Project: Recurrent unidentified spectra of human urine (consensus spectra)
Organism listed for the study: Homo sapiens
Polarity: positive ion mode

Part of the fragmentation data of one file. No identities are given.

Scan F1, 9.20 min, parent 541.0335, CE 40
(84.960, 11)|(98.976, 11)|(116.986, 10)|(121.029, 16)|(170.997, 12)|(172.976, 23)
(176.986, 10)|(190.987, 41)|(194.997, 82)|(199.028, 10)|(213.007, 91)|(218.997, 12)
(232.997, 28)|(237.007, 100)|(244.979, 28)|(250.987, 9)|(255.018, 47)|(262.990, 52)
(265.002, 16)|(281.001, 11)|(286.990, 14)|(305.001, 15)

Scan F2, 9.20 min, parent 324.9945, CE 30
(75.026, 3)|(93.037, 4)|(180.995, 21)|(196.990, 60)|(204.011, 78)|(212.985, 4)
(215.000, 14)|(220.006, 20)|(222.021, 100)

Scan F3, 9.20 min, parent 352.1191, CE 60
(58.065, 100)|(207.013, 6)

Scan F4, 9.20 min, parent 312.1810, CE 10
(169.086, 1)|(232.066, 2)|(253.107, 1)|(271.024, 1)|(288.969, 1)|(289.003, 1)
(289.034, 3)|(289.998, 1)|(307.045, 1)|(312.181, 100)

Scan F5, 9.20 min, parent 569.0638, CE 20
(223.028, 7)|(241.038, 4)|(265.039, 15)|(313.070, 11)|(321.028, 19)|(323.197, 17)
(353.208, 4)|(381.050, 21)|(393.032, 100)|(399.060, 6)|(403.001, 17)|(411.042, 95)
(421.011, 20)|(489.100, 7)|(569.063, 4)

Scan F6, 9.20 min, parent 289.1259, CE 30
(126.037, 1)|(168.102, 1)|(173.974, 1)|(199.028, 1)|(201.053, 1)|(243.120, 2)
(289.126, 100)

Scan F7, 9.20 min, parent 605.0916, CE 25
(199.022, 7)|(219.063, 47)|(232.986, 20)|(389.035, 4)|(395.095, 100)|(417.077, 17)

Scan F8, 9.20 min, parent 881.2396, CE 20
(259.074, 43)|(277.085, 10)|(303.064, 40)|(309.082, 12)|(321.075, 100)|(322.078, 6)
(339.086, 11)|(344.127, 22)|(363.086, 57)|(364.088, 3)|(391.081, 4)|(419.075, 17)
(441.096, 76)|(442.099, 8)|(479.096, 51)|(479.196, 14)|(523.186, 12)|(567.176, 72)
(568.180, 11)|(595.174, 10)

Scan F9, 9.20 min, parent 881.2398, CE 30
(259.074, 100)|(260.058, 3)|(260.077, 5)|(277.084, 30)|(303.064, 9)|(309.081, 17)
(321.074, 28)|(339.085, 4)|(344.127, 15)|(363.085, 3)

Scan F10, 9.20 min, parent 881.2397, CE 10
(441.095, 35)|(479.096, 87)|(480.099, 7)|(567.175, 100)|(568.178, 10)|(617.128, 11)

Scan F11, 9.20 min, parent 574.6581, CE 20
(274.039, 8)|(309.081, 9)|(310.053, 5)|(310.085, 10)|(311.050, 100)|(320.056, 23)
(391.094, 3)|(392.094, 37)|(421.109, 4)|(443.106, 43)|(554.190, 3)|(567.176, 4)

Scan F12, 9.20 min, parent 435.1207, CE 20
(234.021, 3)|(275.047, 22)|(293.058, 13)|(303.065, 100)|(304.067, 4)|(312.070, 13)
(435.121, 43)

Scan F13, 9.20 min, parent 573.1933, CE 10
(309.082, 100)|(310.086, 7)|(442.109, 5)|(553.187, 29)|(554.190, 5)

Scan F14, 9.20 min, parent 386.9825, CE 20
(193.087, 4)|(194.090, 3)|(211.035, 7)|(225.018, 13)|(265.999, 9)|(283.012, 5)
(283.050, 3)|(284.010, 100)|(302.020, 51)|(304.976, 4)|(307.026, 55)|(307.061, 4)
(318.062, 6)|(325.036, 18)|(326.986, 4)|(344.996, 42)|(346.000, 3)|(346.058, 5)
(363.006, 24)|(363.966, 100)|(381.978, 11)|(386.986, 8)

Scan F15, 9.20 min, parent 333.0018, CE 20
(176.066, 4)|(253.045, 100)|(269.040, 5)|(287.098, 4)|(333.002, 74)

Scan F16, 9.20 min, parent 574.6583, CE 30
(274.039, 5)|(309.082, 4)|(310.053, 4)|(310.085, 3)|(311.051, 100)|(320.056, 19)

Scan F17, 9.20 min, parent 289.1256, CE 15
(173.974, 1)|(271.974, 1)|(289.125, 100)

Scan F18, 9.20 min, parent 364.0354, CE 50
(56.964, 25)|(91.054, 21)|(116.001, 33)|(126.971, 33)|(134.012, 24)|(138.971, 18)
(144.982, 20)|(145.989, 39)|(153.982, 45)|(155.974, 100)|(156.982, 97)|(164.999, 36)
(166.007, 37)|(171.993, 79)|(173.001, 46)|(173.984, 45)|(179.003, 19)|(186.012, 21)
(189.023, 61)|(189.995, 20)|(191.003, 80)|(209.013, 30)

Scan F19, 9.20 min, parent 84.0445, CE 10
(56.050, 6)|(84.045, 100)

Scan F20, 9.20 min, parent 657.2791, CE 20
(129.102, 37)|(204.087, 13)|(232.985, 6)|(244.058, 5)|(274.092, 10)|(292.103, 5)
(311.172, 24)|(366.139, 6)|(412.219, 8)|(422.204, 29)|(435.137, 5)|(440.214, 100)
(441.217, 12)|(470.948, 3)|(488.031, 8)|(657.279, 91)

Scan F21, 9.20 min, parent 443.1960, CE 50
(58.065, 100)|(114.066, 32)

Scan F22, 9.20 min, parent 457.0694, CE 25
(128.070, 5)|(232.042, 6)|(234.021, 36)|(273.032, 11)|(274.039, 13)|(275.047, 100)
(276.051, 10)|(293.058, 41)|(294.061, 4)|(301.027, 4)|(319.037, 25)|(354.042, 6)
(355.045, 4)|(395.069, 3)

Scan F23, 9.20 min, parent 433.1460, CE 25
(61.040, 100)|(137.060, 29)|(179.070, 22)|(263.080, 4)|(275.005, 4)|(311.056, 5)

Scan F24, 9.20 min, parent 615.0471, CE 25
(269.011, 39)|(311.022, 100)|(323.022, 21)|(325.000, 7)|(339.017, 14)|(347.020, 7)
(351.017, 12)|(359.058, 98)|(363.017, 6)|(367.011, 14)|(369.027, 5)|(381.027, 6)
(409.022, 8)|(427.032, 23)|(439.014, 7)

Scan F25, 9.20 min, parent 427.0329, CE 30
(137.060, 8)|(174.969, 3)|(187.003, 3)|(207.011, 4)|(225.021, 25)|(251.001, 10)
(251.092, 6)|(251.126, 28)|(269.011, 100)|(287.022, 4)|(293.011, 13)|(305.011, 6)
(311.022, 79)|(321.006, 6)|(323.022, 15)|(339.016, 15)|(351.017, 9)

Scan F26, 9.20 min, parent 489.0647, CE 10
(257.061, 1)|(275.070, 2)|(301.050, 6)|(319.060, 24)|(337.071, 5)|(368.025, 4)
(398.997, 1)|(399.019, 3)|(409.084, 1)|(429.031, 1)|(447.982, 2)|(465.993, 3)
(489.064, 100)

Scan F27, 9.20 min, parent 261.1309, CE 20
(261.131, 100)

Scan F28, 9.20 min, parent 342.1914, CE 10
(342.191, 100)

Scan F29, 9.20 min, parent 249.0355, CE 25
(91.054, 5)|(149.096, 4)|(156.996, 6)|(158.988, 6)|(163.992, 4)|(178.228, 4)
(182.003, 16)|(184.990, 18)|(189.091, 3)|(193.122, 23)|(198.024, 6)|(203.021, 3)
(203.107, 4)|(206.029, 100)|(207.013, 49)|(207.982, 5)|(208.006, 10)|(226.002, 5)
(226.018, 8)|(231.024, 8)|(231.102, 4)|(249.035, 92)

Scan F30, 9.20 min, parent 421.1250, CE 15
(70.029, 4)|(121.029, 3)|(189.103, 5)|(217.098, 30)|(233.070, 4)|(245.093, 100)
(252.018, 13)|(262.990, 4)|(263.103, 10)|(270.029, 6)|(341.114, 5)|(342.065, 4)
(403.115, 6)|(421.125, 10)
